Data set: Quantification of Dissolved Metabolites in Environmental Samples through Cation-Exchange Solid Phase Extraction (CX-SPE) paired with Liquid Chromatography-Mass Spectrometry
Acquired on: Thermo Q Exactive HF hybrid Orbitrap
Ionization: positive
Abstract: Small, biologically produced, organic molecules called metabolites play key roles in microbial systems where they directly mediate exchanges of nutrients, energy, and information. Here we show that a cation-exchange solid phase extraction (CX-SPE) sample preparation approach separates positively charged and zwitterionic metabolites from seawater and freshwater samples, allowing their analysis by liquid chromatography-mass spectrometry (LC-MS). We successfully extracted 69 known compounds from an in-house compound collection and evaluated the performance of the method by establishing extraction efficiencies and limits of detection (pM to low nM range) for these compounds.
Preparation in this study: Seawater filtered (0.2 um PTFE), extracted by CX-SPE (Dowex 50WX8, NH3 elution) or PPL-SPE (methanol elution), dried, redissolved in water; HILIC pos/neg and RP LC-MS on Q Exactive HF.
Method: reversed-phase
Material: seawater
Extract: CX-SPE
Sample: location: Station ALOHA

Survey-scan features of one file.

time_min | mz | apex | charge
10.16 | 124.041 | 1.1e5 | -
10.16 | 325.238 | 7.4e4 | -
10.17 | 347.216 | 2.2e5 | 1
10.19 | 188.564 | 3.6e5 | -
10.19 | 94.546 | 1.3e5 | -
10.20 | 258.279 | 1.9e5 | 1
10.20 | 276.102 | 8.0e4 | -
10.20 | 279.232 | 7.7e4 | -
10.21 | 102.092 | 2.1e5 | -
10.22 | 536.244 | 7.8e4 | -
10.23 | 319.227 | 2.9e5 | 1
10.23 | 147.044 | 6.9e4 | -
10.24 | 458.197 | 1.4e5 | 1
10.24 | 221.117 | 1.2e5 | -
10.24 | 219.607 | 7.5e4 | -
10.25 | 188.564 | 3.5e5 | 2
10.27 | 188.564 | 3.4e5 | -
10.27 | 442.202 | 1.5e5 | 1
10.28 | 620.292 | 9.1e4 | -
10.28 | 399.251 | 3.4e5 | 1
10.29 | 111.021 | 4.3e5 | -
10.29 | 313.228 | 7.5e4 | -
10.30 | 102.092 | 2.0e5 | -
10.31 | 318.301 | 1.5e5 | 1
10.31 | 91.030 | 1.0e5 | -
10.31 | 148.025 | 1.3e5 | -
10.32 | 322.295 | 2.5e5 | 1
10.32 | 305.269 | 1.8e5 | 1
10.32 | 358.980 | 1.0e5 | -
10.32 | 309.206 | 8.6e4 | -
10.32 | 261.243 | 6.9e4 | -
10.33 | 273.112 | 1.5e5 | -
10.33 | 388.212 | 9.6e4 | -
10.34 | 163.075 | 1.7e5 | -
10.34 | 365.136 | 1.0e5 | 1
10.34 | 343.154 | 1.0e5 | -
10.35 | 380.150 | 8.0e4 | -
10.37 | 188.563 | 3.3e5 | -
10.37 | 470.197 | 9.9e4 | 1
10.37 | 312.253 | 9.0e4 | -
10.38 | 293.175 | 1.8e5 | 1
10.38 | 356.280 | 1.8e5 | 1
10.38 | 102.092 | 2.1e5 | -
10.39 | 442.202 | 1.5e5 | 1
10.39 | 275.201 | 7.5e4 | -
10.39 | 95.050 | 2.5e5 | -
10.40 | 271.227 | 3.3e5 | 1
10.40 | 430.244 | 9.2e4 | -
10.41 | 188.563 | 3.1e5 | -
10.41 | 102.092 | 1.9e5 | -
10.44 | 219.174 | 2.5e5 | 1
10.45 | 103.038 | 1.3e5 | -
10.46 | 91.030 | 1.0e5 | -
10.46 | 249.185 | 2.5e5 | 1
10.46 | 380.078 | 1.1e5 | -
10.47 | 293.211 | 1.3e5 | 1
10.49 | 102.092 | 2.0e5 | -
10.49 | 502.242 | 1.8e5 | -
10.49 | 461.215 | 7.2e4 | -
10.50 | 115.016 | 1.8e5 | -
10.51 | 402.250 | 9.7e4 | -
10.52 | 95.050 | 2.2e5 | -
10.52 | 327.253 | 2.2e5 | 1
10.52 | 347.212 | 1.4e5 | -
10.54 | 91.030 | 1.1e5 | -
10.55 | 512.416 | 3.1e5 | 1
10.55 | 556.443 | 1.2e5 | 1
10.55 | 408.054 | 9.6e4 | -
10.56 | 327.078 | 3.9e5 | 1
10.56 | 372.136 | 1.3e5 | 1
10.56 | 124.041 | 1.0e5 | -
10.56 | 281.248 | 7.0e4 | -
10.57 | 188.564 | 3.3e5 | -
10.57 | 429.319 | 1.0e5 | -
10.57 | 437.215 | 1.3e5 | 1
10.57 | 311.164 | 1.3e5 | -
10.57 | 407.337 | 7.3e4 | -
10.58 | 380.337 | 3.5e5 | 1
10.58 | 336.311 | 1.8e5 | 1
10.58 | 363.311 | 8.7e4 | -
10.59 | 406.057 | 2.3e5 | -
10.60 | 269.190 | 1.2e5 | -
10.60 | 111.021 | 4.0e5 | -
10.60 | 103.032 | 2.2e5 | -
10.60 | 293.211 | 1.3e5 | -
10.61 | 188.564 | 3.5e5 | -
10.61 | 288.232 | 1.9e5 | 1
10.62 | 407.050 | 3.5e5 | -
10.64 | 233.194 | 3.8e5 | 1
10.64 | 453.258 | 8.9e4 | 1
10.65 | 95.050 | 2.3e5 | -
10.65 | 102.092 | 2.0e5 | -
10.66 | 105.034 | 1.0e5 | -
10.67 | 388.212 | 3.8e5 | 1
10.67 | 192.062 | 1.6e5 | -
10.67 | 324.217 | 1.2e5 | -
10.67 | 232.081 | 7.0e4 | -
10.67 | 360.181 | 3.8e5 | 1
10.67 | 209.077 | 1.2e5 | -
10.68 | 480.336 | 9.0e4 | -
10.68 | 486.192 | 7.1e4 | 1
10.68 | 600.469 | 6.8e4 | -
10.69 | 219.607 | 9.4e4 | -
10.69 | 556.443 | 7.6e4 | -
10.70 | 277.180 | 1.3e5 | -
10.70 | 458.322 | 1.1e5 | 2
10.70 | 502.349 | 7.2e4 | -
10.70 | 512.416 | 1.0e5 | -
10.70 | 124.041 | 9.3e4 | -
10.71 | 111.021 | 3.9e5 | -
10.71 | 468.390 | 1.1e5 | 1
10.72 | 301.141 | 1.3e5 | -
10.72 | 271.206 | 2.1e5 | 1
10.72 | 285.112 | 8.7e4 | -
10.73 | 424.364 | 1.8e5 | 1
10.73 | 228.232 | 1.0e5 | -
10.75 | 380.337 | 1.8e5 | 1
10.75 | 319.285 | 1.1e5 | -
10.75 | 336.311 | 2.1e5 | 1
10.75 | 102.092 | 1.9e5 | -
10.75 | 140.015 | 8.4e4 | -
10.76 | 634.453 | 7.3e4 | 1
10.77 | 275.258 | 9.9e4 | -
10.77 | 502.375 | 7.9e4 | -
10.78 | 111.021 | 4.1e5 | -
10.78 | 181.014 | 6.8e4 | -
10.78 | 347.212 | 3.2e5 | 1
10.78 | 102.092 | 1.9e5 | -
10.79 | 546.401 | 7.1e4 | -
10.79 | 408.054 | 7.7e4 | -
10.80 | 458.348 | 8.1e4 | -
10.81 | 95.050 | 2.4e5 | -
10.82 | 414.322 | 1.4e5 | 1
10.82 | 281.168 | 7.2e4 | -
10.82 | 420.290 | 1.3e5 | 1
10.83 | 370.296 | 2.1e5 | 1
10.83 | 238.199 | 7.5e4 | -
10.83 | 95.044 | 1.7e5 | -
10.83 | 365.230 | 8.3e4 | -
10.84 | 94.546 | 1.3e5 | -
10.84 | 124.041 | 1.1e5 | -
10.85 | 360.275 | 3.8e5 | 1
10.85 | 188.564 | 3.1e5 | -
10.85 | 326.269 | 9.0e4 | -
10.85 | 232.128 | 7.2e4 | -
10.85 | 333.106 | 1.1e5 | -
10.85 | 411.094 | 9.8e4 | -
10.85 | 297.083 | 8.5e4 | -
10.85 | 181.015 | 6.8e4 | -
10.86 | 389.112 | 2.5e5 | 1
10.86 | 223.064 | 8.1e4 | -
10.87 | 406.139 | 6.8e4 | -
10.88 | 165.068 | 1.2e5 | -
10.88 | 332.295 | 1.2e5 | -
10.89 | 267.175 | 2.0e5 | 1
10.89 | 276.913 | 1.2e5 | -
10.90 | 102.092 | 2.0e5 | -
10.91 | 526.432 | 1.9e5 | 1
10.92 | 188.564 | 3.3e5 | -
10.93 | 482.406 | 3.7e5 | 1
10.94 | 124.041 | 9.2e4 | -
10.94 | 128.107 | 7.5e4 | -
10.95 | 190.050 | 2.2e5 | 1
10.95 | 443.335 | 1.1e5 | -
10.95 | 205.086 | 2.8e5 | -
10.95 | 332.965 | 2.3e5 | -
10.95 | 412.249 | 1.5e5 | 1
10.95 | 343.097 | 1.1e5 | -
10.95 | 351.100 | 9.7e4 | -
10.95 | 217.075 | 7.4e4 | -
10.95 | 330.170 | 7.3e4 | -
10.95 | 397.096 | 7.2e4 | -
10.96 | 188.563 | 3.2e5 | -
10.96 | 283.263 | 1.3e5 | -
10.96 | 271.206 | 7.6e4 | -
10.97 | 111.021 | 4.3e5 | -
10.97 | 188.563 | 2.7e5 | 2
10.97 | 297.243 | 2.2e5 | 1
10.98 | 377.326 | 1.4e5 | 1
10.98 | 355.282 | 8.7e4 | -
10.98 | 399.309 | 6.8e4 | -
10.98 | 350.327 | 3.4e5 | 1
10.98 | 303.232 | 8.0e4 | -
10.98 | 333.300 | 7.1e4 | -
10.99 | 151.097 | 7.8e4 | -
11.00 | 114.017 | 2.8e5 | -
11.00 | 102.092 | 2.0e5 | -
11.00 | 329.211 | 1.0e5 | -
11.00 | 269.190 | 9.6e4 | -
11.03 | 124.041 | 9.3e4 | -
11.04 | 230.617 | 1.0e5 | -
11.04 | 211.112 | 7.7e4 | -
11.04 | 173.133 | 2.6e5 | 1
11.04 | 388.270 | 2.5e5 | -
11.04 | 467.222 | 2.3e5 | 1
11.04 | 255.211 | 2.0e5 | 1
11.04 | 462.243 | 1.3e5 | 1
11.04 | 393.225 | 7.9e4 | -
11.04 | 299.201 | 7.5e4 | -
11.05 | 231.625 | 2.1e5 | 2
